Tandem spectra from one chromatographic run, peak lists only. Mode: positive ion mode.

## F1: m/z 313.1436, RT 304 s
91.055 -> 935
149.023 -> 999
205.084 -> 512
239.082 -> 52
254.147 -> 40
295.199 -> 44
296.200 -> 102
313.143 -> 720

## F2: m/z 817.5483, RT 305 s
163.111 -> 36
219.174 -> 75
470.226 -> 28
576.272 -> 101
632.336 -> 194
688.389 -> 517
697.529 -> 40
713.492 -> 21
744.463 -> 142
800.536 -> 38
817.556 -> 999

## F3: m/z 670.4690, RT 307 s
119.084 -> 152
239.238 -> 80
385.293 -> 354
501.348 -> 149
501.366 -> 56
519.372 -> 615
653.447 -> 999
670.473 -> 949

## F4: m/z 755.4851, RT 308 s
514.459 -> 66
638.451 -> 163
697.526 -> 416
755.485 -> 999

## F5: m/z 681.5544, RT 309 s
468.467 -> 11
492.479 -> 11
498.484 -> 106
565.240 -> 13
621.308 -> 65
622.479 -> 266
664.418 -> 11
664.462 -> 24
681.548 -> 999

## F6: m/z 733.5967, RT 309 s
184.073 -> 226
675.543 -> 999
733.589 -> 207

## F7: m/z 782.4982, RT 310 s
184.072 -> 393
514.458 -> 99
599.501 -> 50
616.399 -> 54
617.405 -> 75
623.498 -> 48
638.448 -> 246
697.524 -> 999
698.537 -> 44
720.506 -> 84
723.437 -> 42
724.558 -> 42
751.502 -> 92
764.556 -> 683
782.490 -> 765

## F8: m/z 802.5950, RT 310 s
184.073 -> 168
784.584 -> 999
802.593 -> 702

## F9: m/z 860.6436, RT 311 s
184.073 -> 93
518.493 -> 117
600.502 -> 47
784.583 -> 999
800.531 -> 42
802.596 -> 636
842.592 -> 77
842.622 -> 61
860.654 -> 272

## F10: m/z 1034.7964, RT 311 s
514.456 -> 51
638.453 -> 158
644.301 -> 44
697.523 -> 999
1034.793 -> 628

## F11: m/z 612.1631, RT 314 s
207.032 -> 119
223.062 -> 255
266.998 -> 59
281.051 -> 999
297.083 -> 678
299.061 -> 109
355.070 -> 811
371.099 -> 63
373.082 -> 97
595.137 -> 311
612.164 -> 879

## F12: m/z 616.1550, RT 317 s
223.063 -> 323
281.052 -> 363
282.053 -> 597
283.050 -> 999
284.050 -> 469
285.044 -> 470
297.072 -> 319
298.090 -> 613
299.081 -> 748
300.082 -> 803
301.077 -> 429
357.062 -> 968
358.061 -> 731
359.065 -> 761
377.080 -> 540
557.165 -> 511
599.106 -> 340
599.140 -> 945

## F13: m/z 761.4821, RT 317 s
184.073 -> 224
185.077 -> 63
219.177 -> 109
540.478 -> 67
664.479 -> 104
688.386 -> 43
701.561 -> 42
702.559 -> 105
703.563 -> 999
723.543 -> 178
731.531 -> 73
744.474 -> 50
761.492 -> 163

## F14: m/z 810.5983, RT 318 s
184.073 -> 124
624.508 -> 48
723.523 -> 13
723.556 -> 15
724.556 -> 13
752.534 -> 52
792.592 -> 310
793.556 -> 23
810.593 -> 999

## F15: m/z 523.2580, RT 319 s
107.049 -> 65
129.070 -> 18
131.084 -> 53
133.061 -> 31
159.017 -> 48
159.079 -> 343
215.083 -> 83
253.121 -> 39
523.260 -> 999

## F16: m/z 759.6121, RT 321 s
184.073 -> 206
701.559 -> 999
759.602 -> 333

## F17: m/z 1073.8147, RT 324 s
643.338 -> 62
664.478 -> 68
723.542 -> 999
724.538 -> 87
725.581 -> 43
1073.816 -> 668

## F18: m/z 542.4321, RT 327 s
114.067 -> 215
165.092 -> 9
225.008 -> 59
235.026 -> 10
253.040 -> 9
429.380 -> 12
461.409 -> 14
489.452 -> 13
493.413 -> 14
507.332 -> 107
507.359 -> 19
507.483 -> 10
525.368 -> 38
525.433 -> 37
542.432 -> 999

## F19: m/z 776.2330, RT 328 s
223.064 -> 105
267.000 -> 88
281.052 -> 275
297.084 -> 111
341.019 -> 230
355.072 -> 574
371.103 -> 694
389.112 -> 53
415.037 -> 48
429.091 -> 363
445.122 -> 409
503.109 -> 276
519.139 -> 112
741.199 -> 307
776.234 -> 999

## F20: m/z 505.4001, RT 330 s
59.063 -> 999
149.022 -> 111
445.411 -> 154
447.386 -> 154
455.410 -> 78
470.353 -> 158
503.790 -> 82

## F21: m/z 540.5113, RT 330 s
59.063 -> 229
88.112 -> 65
149.104 -> 23
182.120 -> 76
211.093 -> 36
253.112 -> 100
464.451 -> 54
473.451 -> 14
491.446 -> 97
505.466 -> 71
523.418 -> 79
523.474 -> 122
540.506 -> 999

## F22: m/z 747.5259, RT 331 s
184.073 -> 228
689.560 -> 999

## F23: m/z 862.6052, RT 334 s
184.072 -> 91
804.553 -> 999
862.602 -> 421

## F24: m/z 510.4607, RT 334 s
59.063 -> 310
81.068 -> 18
283.180 -> 17
469.321 -> 88
469.355 -> 176
475.436 -> 89
492.469 -> 395
493.386 -> 23
493.424 -> 203
510.460 -> 999

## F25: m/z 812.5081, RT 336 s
184.073 -> 130
754.538 -> 999

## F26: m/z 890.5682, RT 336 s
327.287 -> 50
610.319 -> 601
613.518 -> 865
808.516 -> 294
828.491 -> 505
873.549 -> 195
890.561 -> 999

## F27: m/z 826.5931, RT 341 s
184.073 -> 188
643.467 -> 226
767.460 -> 270
808.585 -> 999

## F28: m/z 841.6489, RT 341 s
184.076 -> 244
599.502 -> 91
599.536 -> 59
752.535 -> 110
754.531 -> 824
756.508 -> 66
756.556 -> 55
781.464 -> 89
781.583 -> 101
782.488 -> 140
782.528 -> 116
782.571 -> 45
782.600 -> 71
783.474 -> 45
783.565 -> 999
823.556 -> 46
823.614 -> 46
824.532 -> 65

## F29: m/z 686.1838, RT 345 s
149.023 -> 46
223.064 -> 62
266.997 -> 89
279.158 -> 46
281.052 -> 133
297.085 -> 100
341.020 -> 69
355.069 -> 582
371.102 -> 549
373.079 -> 57
391.284 -> 171
429.091 -> 112
445.119 -> 53
686.185 -> 999

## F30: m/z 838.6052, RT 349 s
184.072 -> 104
780.554 -> 999
838.607 -> 250

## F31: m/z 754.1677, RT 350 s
184.072 -> 878
619.467 -> 206
620.485 -> 171
666.473 -> 249
667.487 -> 462
668.477 -> 249
703.553 -> 467
703.574 -> 516
703.598 -> 480
704.561 -> 183
704.596 -> 639
705.563 -> 347
725.561 -> 630
726.547 -> 999
726.577 -> 371
727.546 -> 223
727.570 -> 483
745.455 -> 188

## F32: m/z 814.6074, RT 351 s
184.073 -> 106
756.553 -> 999
814.603 -> 330

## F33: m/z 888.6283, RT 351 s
184.073 -> 68
627.532 -> 65
628.538 -> 318
830.566 -> 999
888.618 -> 223

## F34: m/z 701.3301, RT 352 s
184.075 -> 999

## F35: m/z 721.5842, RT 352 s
184.073 -> 285
386.253 -> 22
580.482 -> 36
721.580 -> 999

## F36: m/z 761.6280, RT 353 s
184.073 -> 232
703.576 -> 999
761.619 -> 202

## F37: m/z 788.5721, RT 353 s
184.073 -> 203
647.504 -> 999
703.581 -> 65
730.548 -> 160

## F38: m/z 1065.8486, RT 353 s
184.075 -> 123
542.507 -> 63
666.474 -> 104
703.572 -> 999
704.580 -> 74
725.552 -> 622
1065.846 -> 622

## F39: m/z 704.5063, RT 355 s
125.000 -> 43
184.073 -> 999
185.076 -> 374
686.569 -> 107
702.329 -> 53

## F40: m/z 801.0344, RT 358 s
184.071 -> 35
219.168 -> 17
219.178 -> 12
478.327 -> 24
502.329 -> 77
524.317 -> 23
525.323 -> 16
597.508 -> 14
616.488 -> 12
623.501 -> 19
660.918 -> 25
672.900 -> 24
725.533 -> 14
787.036 -> 12
796.509 -> 22
798.570 -> 23
799.531 -> 21
801.035 -> 999

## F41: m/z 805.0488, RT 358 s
146.981 -> 98
465.239 -> 42
599.504 -> 197
621.485 -> 999
622.488 -> 180
745.478 -> 965
746.481 -> 231
805.049 -> 305

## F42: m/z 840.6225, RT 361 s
184.074 -> 101
782.571 -> 999
840.623 -> 222

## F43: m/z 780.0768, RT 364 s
184.074 -> 999
570.512 -> 75
596.454 -> 154
596.474 -> 116
596.497 -> 51
720.466 -> 170
729.563 -> 142
729.598 -> 142
730.589 -> 57
730.609 -> 83
752.585 -> 405
753.566 -> 173
754.528 -> 145
754.561 -> 116
754.600 -> 87
755.529 -> 232
756.561 -> 275
780.066 -> 536

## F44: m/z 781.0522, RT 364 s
125.000 -> 40
184.073 -> 999
727.559 -> 51
756.561 -> 80
757.583 -> 45
778.511 -> 67
778.541 -> 70
779.547 -> 53
781.055 -> 118

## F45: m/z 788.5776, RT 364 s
184.074 -> 110
185.077 -> 15
599.497 -> 19
603.529 -> 17
605.506 -> 16
647.510 -> 69
728.551 -> 13
729.504 -> 19
729.610 -> 20
730.528 -> 28
730.591 -> 337
788.572 -> 999

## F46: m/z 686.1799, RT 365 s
207.033 -> 38
223.066 -> 106
267.002 -> 53
281.052 -> 229
297.083 -> 109
341.024 -> 51
355.070 -> 557
371.102 -> 333
373.082 -> 59
429.088 -> 140
447.097 -> 24
669.161 -> 44
686.181 -> 999

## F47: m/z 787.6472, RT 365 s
184.072 -> 242
727.568 -> 41
729.591 -> 999

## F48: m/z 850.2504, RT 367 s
223.063 -> 49
266.999 -> 54
281.052 -> 127
297.083 -> 50
341.019 -> 129
355.071 -> 493
371.102 -> 412
415.039 -> 24
429.089 -> 208
445.121 -> 272
503.108 -> 82
519.136 -> 59
577.128 -> 44
815.215 -> 245
850.252 -> 999

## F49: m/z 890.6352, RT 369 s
184.073 -> 154
613.548 -> 41
806.566 -> 201
807.575 -> 863
830.521 -> 58
832.586 -> 999
890.643 -> 316

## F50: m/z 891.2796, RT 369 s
59.063 -> 54
86.100 -> 14
184.072 -> 36
614.522 -> 11
806.561 -> 89
806.601 -> 10
807.588 -> 23
808.583 -> 31
808.608 -> 15
820.546 -> 20
820.594 -> 15
820.624 -> 11
830.568 -> 13
832.554 -> 11
832.574 -> 22
833.586 -> 115
833.630 -> 22
891.274 -> 999

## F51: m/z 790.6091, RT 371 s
184.073 -> 393
649.519 -> 94
732.555 -> 999

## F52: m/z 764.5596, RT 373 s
184.073 -> 125
579.535 -> 517
623.504 -> 999

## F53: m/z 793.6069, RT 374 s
184.073 -> 431
621.486 -> 139
745.476 -> 147
782.568 -> 999

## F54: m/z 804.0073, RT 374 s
146.979 -> 66
184.072 -> 854
185.075 -> 54
621.481 -> 621
745.478 -> 733
758.566 -> 442
758.600 -> 63
782.566 -> 999
783.567 -> 570
784.567 -> 189
784.604 -> 79

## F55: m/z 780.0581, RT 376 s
184.073 -> 461
185.075 -> 56
597.475 -> 43
721.480 -> 99
758.571 -> 688
759.572 -> 999
760.578 -> 479

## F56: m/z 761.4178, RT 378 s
184.074 -> 999
185.077 -> 404
186.078 -> 290

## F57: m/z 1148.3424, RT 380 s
184.073 -> 41
721.479 -> 58
758.565 -> 706
780.547 -> 999
1148.335 -> 370

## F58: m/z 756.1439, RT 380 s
184.072 -> 999

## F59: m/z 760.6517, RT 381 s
125.000 -> 65
184.072 -> 999
185.075 -> 571
186.077 -> 327
758.149 -> 128

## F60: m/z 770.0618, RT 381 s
184.073 -> 268
579.536 -> 85
580.536 -> 913
581.538 -> 48
597.484 -> 111
598.488 -> 62
721.480 -> 141
722.481 -> 104
752.547 -> 59
758.567 -> 999
759.569 -> 934
770.059 -> 234

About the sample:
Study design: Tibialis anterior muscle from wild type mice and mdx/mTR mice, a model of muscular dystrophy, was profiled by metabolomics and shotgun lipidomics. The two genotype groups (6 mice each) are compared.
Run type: pooled QC
Method: positive mode
Dataset: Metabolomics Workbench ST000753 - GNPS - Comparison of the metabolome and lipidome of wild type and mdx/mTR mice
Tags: Metabolomics Workbench, ST000753, MS analysis
